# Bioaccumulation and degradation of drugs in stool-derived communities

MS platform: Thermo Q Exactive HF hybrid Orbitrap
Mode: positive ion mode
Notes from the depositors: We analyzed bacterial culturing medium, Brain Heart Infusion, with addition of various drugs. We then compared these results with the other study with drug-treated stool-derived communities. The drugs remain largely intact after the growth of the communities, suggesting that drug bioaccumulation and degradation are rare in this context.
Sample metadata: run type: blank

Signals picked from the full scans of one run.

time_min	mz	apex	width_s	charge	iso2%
2.40	284.9108	6.6e4	5	-	-
2.40	143.9592	6.2e4	14	-	-
2.40	382.8690	5.7e4	4	-	-
2.40	313.9288	5.3e4	8	-	-
2.40	226.9752	3.7e4	2	-	-
2.40	162.9811	3.4e4	2	-	-
2.40	251.0000	3.1e4	6	-	-
2.41	254.9494	9.1e4	5	-	-
2.41	193.9302	8.0e4	13	-	-
2.41	160.9645	6.1e4	11	-	-
2.41	196.1556	4.7e4	5	-	-
2.41	304.9159	4.5e4	3	-	-
2.41	228.1457	4.2e4	2	-	-
2.41	236.9387	2.4e5	5	-	-
2.41	91.0546	1.9e5	10	-	-
2.41	62.0606	1.2e5	8	-	-
2.41	277.9653	1.1e5	10	-	-
2.41	119.1119	6.6e4	2	-	-
2.41	186.9564	6.0e4	7	-	-
2.41	370.8582	4.4e4	7	-	-
2.41	115.0504	4.1e4	13	-	-
2.41	210.1338	3.2e4	2	-	-
2.42	271.1375	9.3e4	2	-	-
2.42	131.1180	5.4e4	19	-	-
2.42	155.1068	3.7e4	11	-	-
2.42	163.1711	3.3e4	10	-	-
2.43	189.1233	8.5e4	41	-	-
2.43	128.0820	4.8e4	23	-	-
2.43	238.1649	3.9e4	8	-	-
2.43	206.0669	3.6e4	9	-	-
2.43	77.0395	1.2e5	5	-	-
2.43	152.0707	1.0e5	3	-	-
2.43	157.5525	6.6e4	2	-	-
2.43	224.0950	6.0e4	6	-	-
2.43	271.9837	3.9e4	2	-	-
2.43	213.2136	3.6e4	4	-	-
2.43	133.0610	3.3e4	6	-	-
2.44	258.0335	7.7e5	2	-	-
2.44	140.0758	5.9e5	2	-	-
2.44	253.0545	5.8e5	2	-	-
2.44	175.1190	4.6e5	7	-	-
2.44	369.1293	4.1e5	2	-	-
2.44	153.0772	3.6e5	2	1	-
2.44	159.1080	3.3e5	2	-	-
2.44	107.0866	3.2e5	2	-	-
2.44	248.0046	3.1e5	2	-	-
2.44	66.0426	2.0e5	2	-	-
2.44	111.0970	1.9e5	2	-	-
2.44	398.9847	1.9e5	2	-	-
2.44	260.0341	1.8e5	2	-	-
2.44	156.0768	1.7e5	9	-	-
2.44	159.0981	1.6e5	2	-	-
2.44	368.1215	1.4e5	2	-	-
2.44	391.1109	1.4e5	2	-	-
2.44	371.1292	1.3e5	2	-	-
2.44	250.0012	1.2e5	2	-	-
2.44	269.9865	1.2e5	2	-	-
2.44	114.0991	1.1e5	2	-	-
2.44	60.0751	1.0e5	2	-	-
2.44	331.9866	9.6e4	2	-	-
2.44	94.0706	9.3e4	2	-	-
2.44	156.0960	8.0e4	2	-	-
2.44	136.0507	6.9e4	2	-	-
2.44	153.0659	5.6e4	28	-	-
2.44	142.0817	4.5e4	2	-	-
2.44	156.1020	4.5e4	9	-	-
2.44	169.1224	4.0e4	3	-	-
2.44	131.0898	3.5e4	8	-	-
2.44	181.1334	3.4e4	3	-	-
2.44	392.2880	3.1e4	4	-	-
2.45	280.0153	3.3e5	3	-	-
2.45	310.0048	2.3e5	2	-	-
2.45	257.0260	1.6e5	2	-	-
2.45	202.0725	1.4e5	2	-	-
2.45	89.0350	1.3e5	10	-	-
2.45	262.0293	7.2e4	2	-	-
2.45	306.9156	4.9e4	11	-	-
2.45	111.0443	4.6e4	18	-	-
2.45	295.9893	4.2e4	2	-	-
2.45	196.1558	3.9e4	5	-	-
2.45	177.1485	3.8e4	6	-	-
2.45	167.1069	3.6e4	5	-	-
2.46	92.0710	1.3e5	11	-	-
2.46	69.0452	6.9e4	33	-	-
2.46	118.1097	6.2e4	11	-	-
2.46	174.0874	6.2e4	2	-	-
2.46	227.1139	5.8e4	3	-	-
2.46	242.9827	4.7e4	11	-	-
2.46	88.0219	4.4e4	3	-	-
2.46	172.0969	3.6e4	4	-	-
2.46	64.0163	4.8e5	5	-	-
2.46	125.9864	9.0e4	17	-	-
2.46	138.0551	7.2e4	5	-	-
2.46	93.0742	5.0e4	14	-	-
2.46	86.0983	5.0e4	3	-	-
2.46	199.9881	4.9e4	8	-	-
2.46	162.9810	4.9e4	3	-	-
2.46	282.9106	4.6e4	10	-	-
2.46	226.9748	3.8e4	3	-	-
2.46	119.0859	3.7e4	6	-	-
2.46	123.0806	3.0e4	5	-	-
2.47	160.9856	1.1e5	7	-	-
2.47	128.9509	6.4e4	15	-	-
2.47	328.1391	5.9e4	2	-	-
2.47	152.1302	5.3e4	2	-	-
2.47	100.0396	4.3e4	5	-	-
2.47	360.1806	3.6e4	4	-	-
2.47	281.9104	3.1e4	3	-	-
2.47	266.1653	3.0e4	4	-	-
2.47	108.0447	3.0e4	3	-	-
2.47	304.9163	2.9e4	2	-	-
2.48	209.9461	3.4e5	6	-	-
2.48	122.0813	2.9e5	8	-	-
2.48	253.9653	1.6e5	8	-	-
2.48	146.0924	1.4e5	3	-	-
2.48	212.9387	1.3e5	4	-	-
2.48	355.8761	1.3e5	4	-	-
2.48	261.9174	1.1e5	4	-	-
2.48	167.0128	9.8e4	13	-	-
2.48	151.1208	6.1e4	2	-	-
2.48	158.9852	5.7e4	7	-	-
2.48	345.8476	5.6e4	2	-	-
2.48	149.1112	5.2e4	2	-	-
2.48	220.8911	5.1e4	3	-	-
2.48	230.9493	5.0e4	4	-	-
2.48	151.0867	4.5e4	5	-	-
2.48	382.8691	4.0e4	3	-	-
2.48	170.0272	3.4e4	3	-	-
2.48	142.9914	3.3e4	2	-	-
2.48	314.8498	5.8e4	2	-	-
2.49	263.8996	1.2e5	5	-	-
2.49	168.9195	8.3e4	5	-	-
2.49	139.0503	7.0e4	3	-	-
2.49	132.0959	6.7e4	3	-	-
2.49	215.1391	6.5e4	9	-	-
2.49	119.0839	5.1e4	27	-	-
2.49	270.2789	2.5e4	3	-	-
2.50	105.0702	1.2e5	20	-	-
2.50	304.9260	1.2e5	3	-	-
2.50	89.0713	8.9e4	12	-	-
2.50	203.1391	8.3e4	5	-	-
2.50	176.1394	6.1e4	9	-	-
2.50	120.0907	5.7e4	13	-	-
2.50	132.0740	4.7e4	18	-	-
2.50	167.1180	2.8e4	5	-	-
2.50	194.1177	2.6e5	6	-	-
2.50	117.0742	8.6e4	11	-	-
2.50	118.0913	7.9e4	3	-	-
2.50	155.1740	6.9e4	2	-	-
2.50	280.9261	5.1e4	3	-	-
2.50	187.9466	4.1e4	3	-	-
2.50	155.1179	3.4e4	9	-	-
2.51	289.0698	1.7e5	3	-	-
2.51	267.0878	1.4e5	2	-	-
2.51	381.8695	1.3e5	5	-	-
2.51	226.0613	1.3e5	2	-	-
2.51	293.0409	1.1e5	2	-	-
2.51	306.0021	8.7e4	2	-	-
2.51	250.0437	8.0e4	2	-	-
2.51	82.9453	6.2e4	5	-	-
2.51	105.0743	4.4e4	9	-	-
2.51	171.1381	3.2e4	3	-	-
2.52	248.0433	4.2e5	2	-	-
2.52	299.1187	3.8e5	2	-	-
2.52	316.0307	3.0e5	2	-	-
2.52	125.1303	2.7e5	3	-	-
2.52	162.9070	2.2e5	8	-	-
2.52	80.9483	1.5e5	8	-	-
2.52	411.0108	7.9e4	2	-	-
2.52	186.0743	6.5e4	2	-	-
2.52	62.0987	5.8e4	3	-	-
2.52	118.1101	5.1e4	8	-	-
2.53	203.2231	3.5e5	4	1	-
2.53	164.9301	3.1e5	9	-	-
2.53	238.0878	2.6e5	2	-	-
2.53	384.0180	1.9e5	2	-	-
2.53	107.9671	1.5e5	10	-	-
2.53	198.9565	1.1e5	3	-	-
2.53	129.1388	9.5e4	5	-	-
2.53	145.0972	6.5e4	10	-	-
2.53	215.1257	5.5e4	5	-	-
2.53	318.0312	5.5e4	2	-	-
2.53	156.9485	5.0e4	5	-	-
2.53	380.1984	4.1e4	7	-	-
2.53	176.0659	3.7e4	5	-	-
2.53	213.2079	3.3e4	5	-	-
2.53	306.0752	5.3e5	3	-	-
2.53	118.1228	3.9e5	16	-	-
2.53	374.0627	2.1e5	3	-	-
2.53	442.0498	1.8e5	3	-	-
2.53	140.0682	1.7e5	4	-	-
2.53	510.0378	1.1e5	3	-	-
2.53	452.0055	1.0e5	3	-	-
2.53	519.9930	8.8e4	2	-	-
2.53	331.8869	6.4e4	5	-	-
2.53	230.8943	6.2e4	3	-	-
2.53	210.1701	6.0e4	55	-	-
2.53	293.1959	5.5e4	12	-	-
2.53	62.9823	4.9e4	3	-	-
2.53	578.0243	4.5e4	2	-	-
